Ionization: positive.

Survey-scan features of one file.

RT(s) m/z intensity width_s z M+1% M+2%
878 600.419 2.6e2 11 - - -
879 616.414 3.2e2 18 - - -
880 541.390 1.6e2 9 - - -
881 264.078 6.1e2 9 3 51 -
881 262.950 8.0e2 10 - - -
881 263.081 7.1e2 9 - - -
881 277.242 3.6e2 11 - - -
882 263.251 2.1e3 13 - - -
882 263.738 8.3e2 8 1 29 -
882 264.196 2.1e2 8 - - -
882 264.541 1.7e2 8 - - -
882 262.725 1.3e3 10 - - -
882 262.637 8.2e2 10 - - -
882 262.844 2.4e2 9 - - -
882 310.240 1.6e2 11 - - -
883 264.262 5.1e2 11 - - -
883 263.628 4.8e2 9 - - -
883 263.415 4.0e2 10 - - -
883 292.230 2.5e2 11 - - -
883 278.250 1.7e2 11 - - -
883 221.175 5.2e2 11 - - -
883 222.184 2.4e2 7 1 18 -
884 220.165 1.1e3 12 - - -
884 262.226 2.5e3 10 - - -
884 743.442 2.0e2 10 - - -
885 261.244 4.7e2 11 - - -
887 799.460 1.7e2 11 - - -
890 282.273 1.5e3 14 - - -
890 283.282 4.3e2 17 - - -
893 783.471 3.3e2 8 1 49 -
893 581.424 1.8e2 6 1 44 -
896 581.418 1.5e2 3 - - -
896 748.480 1.8e2 9 - - -
896 609.273 1.7e2 9 1 42 -
898 677.198 2.9e2 12 1 47 46
900 1263.523 6.4e2 9 1 74 36
900 1257.535 5.1e2 8 1 73 39
900 685.258 3.0e2 10 - - -
900 701.266 1.9e2 10 1 50 -
901 1241.532 1.1e4 8 1 75 -
901 653.265 1.5e3 10 - - -
901 669.260 1.3e3 9 1 49 -
901 687.270 8.6e2 9 1 44 -
901 655.279 7.8e2 9 1 36 17
901 703.265 4.6e2 9 - - -
901 635.256 3.7e2 10 - - -
901 689.284 3.4e2 9 - - -
901 719.262 2.2e2 9 1 46 -
901 651.252 1.9e2 10 - - -
901 1861.812 1.7e2 7 - - -
901 726.281 1.5e2 8 1 56 -
901 1279.504 1.5e2 10 1 89 60
901 1863.819 1.3e2 7 1 51 -
901 621.222 1.4e4 8 - - -
901 622.255 1.3e4 8 - - -
901 621.994 7.4e3 7 - - -
901 623.280 7.1e3 10 - - -
901 621.860 6.8e3 7 - - -
901 622.861 6.5e3 7 1 11 -
901 624.068 3.0e3 6 2 63 -
901 623.043 3.0e3 7 - - -
901 623.561 2.3e3 7 - - -
901 624.273 1.9e3 9 1 35 10
901 637.270 1.2e3 9 1 40 -
901 624.779 4.7e2 8 1 51 -
901 636.263 4.6e2 10 - - -
901 694.293 2.5e2 9 1 43 21
901 619.257 2.5e2 8 - - -
901 708.274 2.0e2 7 1 55 -
901 721.274 1.6e2 10 1 42 -
901 726.277 1.5e2 5 - - -
902 671.275 9.8e2 9 1 39 -
902 652.259 2.4e2 10 - - -
902 686.260 1.9e2 5 - - -
902 622.541 1.5e2 8 - - -
902 1862.813 2.2e2 7 - - -
902 699.270 1.8e2 9 1 48 -
903 654.271 7.4e2 10 - - -
903 639.283 2.6e2 11 - - -
903 704.269 2.1e2 10 1 60 -
903 991.559 1.6e2 11 1 57 -
903 626.075 1.6e2 9 - - -
903 1240.535 3.4e2 10 - - -
903 1246.523 1.4e2 4 - - -
904 796.524 2.4e2 9 1 48 17
904 801.474 4.5e2 10 1 45 -
904 686.265 1.7e2 3 - - -
905 620.261 3.3e3 13 - - -
905 659.236 2.8e2 12 1 47 -
907 643.258 8.5e2 14 1 43 13
907 799.465 2.8e2 8 1 53 -
907 794.515 1.8e2 7 1 53 -
907 313.272 3.2e2 10 1 24 -
907 611.469 2.1e2 12 1 45 -
907 975.569 2.0e2 9 1 58 25
908 583.436 7.0e2 7 1 39 13
908 745.490 2.6e2 7 1 51 22
908 780.538 1.8e2 7 1 47 38
908 785.484 7.2e2 7 1 48 16
911 829.512 2.3e2 10 1 52 25
912 789.495 1.5e2 10 - - -
912 668.286 2.8e2 6 - - -
913 669.292 1.3e3 7 1 41 17
913 653.256 1.5e2 7 - - -
914 589.244 1.4e3 8 1 44 -
914 974.558 1.4e2 9 - - -
914 761.487 2.1e2 8 - - -
915 609.452 1.7e2 10 1 55 31
915 783.469 1.2e3 7 1 55 -
915 581.421 6.9e2 7 1 44 -
915 641.276 2.8e2 3 - - -
915 973.555 2.6e2 9 - - -
915 625.271 2.6e2 8 1 44 -
916 111.018 3.6e2 24 - - -
916 802.480 1.8e2 9 - - -
916 112.016 1.5e2 4 - - -
916 817.447 1.4e2 3 - - -
916 799.446 3.2e2 7 1 56 -
916 657.268 2.6e2 7 1 43 60
916 796.531 2.4e2 8 1 55 -
916 591.255 2.3e2 10 - - -
916 276.267 1.9e2 8 - - -
916 609.278 1.3e2 7 - - -
917 593.267 7.9e3 8 - - -
917 594.279 4.2e3 8 1 27 6
917 592.267 1.5e3 8 - - -
917 778.532 5.2e2 18 - - -
917 828.536 1.5e2 7 - - -
919 769.567 1.3e2 5 - - -
920 786.492 4.2e2 9 1 46 -
921 584.441 1.8e2 9 - - -
922 785.483 4.6e2 12 - - -
922 613.450 1.9e2 6 1 41 -
922 745.473 1.4e2 9 - - -
922 810.539 1.3e3 6 1 49 18
922 838.571 1.8e2 6 1 51 -
922 779.542 1.6e2 5 - - -
922 783.573 1.5e2 5 - - -
923 831.472 4.9e2 6 1 49 -
923 599.428 4.1e2 14 1 43 -
923 789.461 3.5e2 5 1 49 -
923 815.494 2.7e3 6 1 49 18
924 824.549 1.7e2 6 1 50 25
924 749.416 1.5e2 7 1 47 -
924 744.442 1.3e2 3 - - -
925 827.499 1.7e2 7 1 57 -
926 271.273 3.3e2 8 1 26 -
926 779.536 1.8e2 14 - - -
927 783.472 5.5e2 6 1 54 -
927 571.473 1.5e2 22 1 44 -
931 768.562 5.3e2 14 1 47 -
932 773.518 8.7e2 13 - - -
932 589.484 4.6e2 14 1 37 13
932 782.572 4.1e2 29 - - -
932 789.492 2.7e2 12 1 56 34
933 571.471 1.8e2 13 - - -
933 774.522 4.2e2 13 1 35 16
934 600.418 3.9e2 7 1 63 20
934 181.121 1.9e2 8 1 21 -
934 616.412 1.7e2 4 - - -
934 649.411 1.6e2 7 - - -
934 435.288 1.4e2 7 - - -
934 451.281 1.4e2 7 1 44 -
935 617.421 5.9e2 7 1 45 13
935 599.414 3.3e2 7 - - -
935 633.417 2.6e2 7 1 50 20
935 317.209 2.3e2 6 - - -
935 815.501 5.1e2 7 1 57 22
935 383.256 2.2e2 8 1 32 -
935 810.541 1.8e2 6 - - -
935 451.286 1.3e2 5 1 47 -
937 799.535 7.4e2 12 - - -
937 615.497 5.2e2 11 - - -
937 796.574 1.4e2 8 - - -
938 801.524 1.7e2 11 - - -
939 794.579 4.8e2 13 1 54 -
939 800.539 4.1e2 13 - - -
939 616.502 2.2e2 12 - - -
940 639.302 1.7e2 5 - - -
941 669.292 1.7e3 6 1 43 15
941 668.286 5.3e2 6 - - -
943 620.260 1.5e2 5 - - -
944 637.267 1.1e3 6 1 46 -
946 293.246 2.9e2 5 1 22 -
946 811.500 1.7e2 5 1 56 -
946 758.561 1.3e2 21 - - -
946 620.265 1.6e2 11 - - -
946 780.533 1.4e2 16 1 51 -
949 824.551 3.0e2 6 1 56 26
949 756.555 6.9e2 22 1 48 -
949 829.510 3.9e2 5 - - -
949 824.558 2.8e2 6 1 60 28
949 845.491 1.5e2 4 1 43 -
950 773.520 1.8e2 12 - - -
952 768.564 1.5e2 10 - - -
952 785.483 2.1e2 14 1 53 -
953 639.280 1.9e2 8 1 47 -
953 730.500 1.4e2 21 - - -
954 716.563 1.8e2 13 1 54 -
955 669.260 2.0e2 4 1 41 -
955 813.514 2.7e2 5 1 53 -
956 284.291 8.3e2 7 1 25 4
956 637.269 4.2e2 5 1 48 -
956 611.468 3.5e2 5 1 42 17
956 939.597 1.8e2 7 - - -
957 617.422 3.7e2 5 1 44 17
957 600.416 2.7e2 6 - - -
957 953.564 2.5e2 15 1 53 28
957 633.416 1.6e2 6 1 47 19
957 573.486 1.5e2 16 - - -
957 650.437 1.5e2 21 - - -
958 937.589 9.5e2 15 1 55 -
958 932.634 6.6e2 14 1 56 22
958 181.121 2.4e2 6 1 16 -
958 592.501 2.4e2 14 1 31 -
958 599.412 1.9e2 5 - - -
958 601.427 1.9e2 4 - - -
958 317.209 1.7e2 5 1 32 -
958 383.258 1.5e2 5 1 31 -
958 623.286 1.4e3 6 1 40 11
959 591.498 5.5e2 14 - - -
959 622.279 3.9e2 10 - - -
960 817.510 1.9e2 5 1 51 -
960 310.306 1.1e3 7 1 28 -
963 811.500 4.0e2 5 - - -
963 609.451 2.6e2 6 - - -
968 838.572 2.0e2 5 1 48 -
968 843.527 3.2e2 5 1 52 16
969 147.932 3.1e2 71 1 4 101
970 780.557 3.6e2 13 - - -
971 601.428 1.4e2 4 1 48 -
972 101.069 5.0e2 63 1 12 -
973 781.558 1.9e2 11 - - -
974 716.568 1.7e2 4 1 52 10
975 629.280 4.1e2 5 1 39 -
976 1235.562 2.3e2 5 1 78 -
976 1229.575 2.0e2 7 1 77 -
977 674.295 3.8e2 7 1 32 -
977 645.258 2.4e2 6 - - -
977 609.284 1.1e4 5 - - -
977 608.847 1.0e4 5 - - -
977 612.264 2.5e3 4 - - -
977 641.298 6.3e2 8 - - -
977 606.675 5.3e2 4 - - -
977 606.532 3.3e2 3 - - -
977 613.255 1.7e2 5 - - -
977 611.375 1.5e2 7 - - -
978 607.231 1.3e4 6 - - -
978 607.860 1.1e4 5 - - -
978 609.553 8.1e3 6 2 110 -
978 1213.577 7.9e3 6 1 75 31
978 609.868 5.0e3 5 - - -
978 610.758 4.8e3 5 2 122 -
978 610.262 3.8e3 5 - - -
978 608.185 3.6e3 3 - - -
978 612.056 8.1e2 5 - - -
978 612.753 5.0e2 5 - - -
978 1258.575 2.2e2 6 1 61 -
978 1212.569 2.1e2 6 - - -
978 612.551 1.6e2 5 - - -
978 606.280 6.2e3 7 - - -
978 610.352 1.5e3 4 - - -
978 646.296 2.7e2 6 - - -
978 648.324 2.5e2 6 - - -
978 696.301 2.2e2 7 1 42 -
978 664.318 2.1e2 6 - - -
978 625.293 1.7e2 8 - - -
978 1245.570 1.6e2 6 1 83 57
978 682.324 1.3e2 5 - - -
979 673.290 9.5e2 7 - - -
979 622.284 8.6e2 8 - - -
979 671.276 4.7e2 8 1 58 -
979 667.284 3.9e2 7 1 50 -
979 694.292 2.9e2 7 - - -
979 608.695 2.4e2 6 - - -
979 712.300 2.4e2 7 - - -
979 642.307 2.1e2 3 - - -
979 678.296 2.0e2 5 1 60 -
979 687.280 1.6e2 6 1 58 -
979 698.315 1.5e2 6 - - -
979 666.324 1.5e2 5 - - -
979 662.300 1.3e2 5 - - -
979 695.287 2.2e2 7 - - -
979 705.280 2.2e2 8 1 41 -
979 683.281 2.1e2 8 1 58 -
979 665.315 1.9e2 6 - - -
979 680.310 1.9e2 6 1 65 -
980 639.282 3.2e3 7 1 41 -
980 655.279 2.0e3 8 1 44 -
980 623.291 1.3e3 8 1 36 -
980 638.280 6.0e2 8 - - -
980 689.285 4.8e2 8 1 43 -
980 701.285 2.7e2 8 - - -
980 1257.569 2.6e2 6 - - -
980 651.282 3.0e3 7 1 37 13
980 657.293 6.1e2 9 1 38 -
980 637.272 3.5e2 9 - - -
981 608.005 8.1e3 7 - - -
981 621.278 7.3e2 10 - - -
981 685.287 1.9e2 9 1 45 -
982 585.450 2.0e3 5 1 42 11
983 605.277 7.6e2 9 - - -
983 931.543 5.9e2 6 1 59 21
983 567.441 1.6e2 5 1 39 16
983 335.257 1.4e2 6 - - -
983 926.585 9.6e2 5 1 52 20
983 947.515 1.9e2 4 1 56 30
984 780.557 1.5e2 7 1 53 -
984 900.526 1.3e2 4 1 44 -
985 744.583 1.3e2 6 1 49 -
989 149.931 3.1e2 36 - - -
989 700.561 1.3e2 6 1 51 -
992 612.504 1.5e2 5 1 45 -
993 147.931 3.2e2 36 - - -
995 345.246 2.9e2 8 1 27 -
999 750.515 1.4e2 3 - - -
1000 279.159 1.5e2 4 - - -
1000 391.280 1.5e3 5 1 32 8
1000 149.023 2.8e2 5 1 11 -
1002 371.313 6.7e2 5 1 27 -
1013 738.518 2.3e2 3 1 48 16
1016 698.453 1.3e2 3 - - -
1016 769.491 4.8e2 3 - - -
1016 785.465 2.9e2 3 - - -
1017 586.455 2.4e3 7 1 24 5
1017 793.568 1.8e2 7 - - -
1018 567.441 6.0e2 6 1 40 11
1018 848.585 1.5e2 4 1 45 -
1019 585.446 5.0e3 7 - - -
1019 335.256 6.0e2 7 1 27 -
1019 307.224 5.5e2 6 1 24 -
1019 790.550 3.5e2 7 1 49 -
1020 792.565 3.8e2 7 - - -
1020 853.406 3.7e2 8 1 50 99
1020 788.531 2.1e2 6 1 51 -
1020 501.359 1.4e2 9 1 43 -
1021 338.334 1.9e3 3 - - -
1021 339.342 6.7e2 4 1 16 -
1021 541.391 1.4e2 5 1 37 -
1021 501.355 1.4e2 9 1 42 -
1021 461.326 1.3e2 8 1 26 -
1021 764.533 2.2e3 5 1 49 15
1021 770.494 2.1e2 5 - - -
1022 738.480 1.8e2 4 1 52 23
1023 606.286 1.3e2 7 - - -
1026 517.299 1.5e2 7 1 35 96
1027 613.482 1.4e3 16 1 42 -
1029 954.619 8.2e2 19 1 59 21
1029 557.603 4.7e2 3 1 42 -
1029 575.614 2.9e2 3 1 45 -
1029 959.576 2.2e2 14 1 55 24
1030 101.068 6.7e2 39 - - -
1031 615.490 1.5e2 15 - - -
1041 149.931 3.5e2 47 - - -
1044 147.931 3.4e2 47 - - -
1046 771.508 2.3e2 3 - - -
1046 309.240 1.7e2 3 1 24 -
1046 587.467 1.2e3 4 1 45 12
1046 766.548 1.1e3 4 1 50 16
1046 857.424 1.4e2 4 1 51 23
1046 787.479 1.4e2 3 1 51 -
1049 529.392 1.3e2 6 1 42 -
1049 613.482 3.2e3 4 1 44 11
1049 335.257 5.1e2 5 1 30 -
1049 595.473 2.5e2 4 1 52 -
1049 820.596 2.0e2 4 1 54 -
1050 792.564 1.4e3 5 1 53 17
1050 881.437 2.9e2 4 1 44 99
1050 797.525 2.8e2 4 1 52 19
1050 813.498 1.9e2 4 1 64 27
1050 818.584 1.5e2 3 1 69 -
1051 766.522 2.0e2 4 - - -
1055 102.127 4.2e2 6 1 10 -
1056 144.983 1.5e2 4 - - -
1063 429.370 1.6e2 6 - - -
1068 961.575 2.5e3 3 1 46 -
1068 754.545 1.1e3 2 1 31 87
1068 893.487 7.9e2 3 - - -
1068 935.555 6.1e2 2 - - -
1069 959.570 6.6e3 2 - - -
1069 975.543 2.5e3 3 1 56 -
1069 780.554 1.7e3 2 1 49 -
1069 732.563 9.2e2 2 1 43 -
1069 613.482 8.0e2 4 1 46 21
1069 758.566 6.6e2 2 1 22 -
1069 954.611 6.1e2 3 - - -
1069 1041.514 4.8e2 2 - - -
1069 114.958 3.2e2 3 - - -
1069 966.042 2.9e2 2 2 131 -
1069 834.490 2.9e2 2 - - -
1069 302.894 2.5e2 3 - - -
1069 951.522 2.5e2 3 - - -
1069 982.651 2.4e2 2 - - -
1069 944.601 2.2e2 4 - - -
1069 783.568 2.0e2 3 - - -
1069 993.503 1.9e2 3 - - -
1069 837.495 1.3e2 2 - - -
1069 143.955 1.2e3 3 - - -
1069 497.247 1.1e3 3 2 61 -
1069 100.506 1.1e3 8 - - -
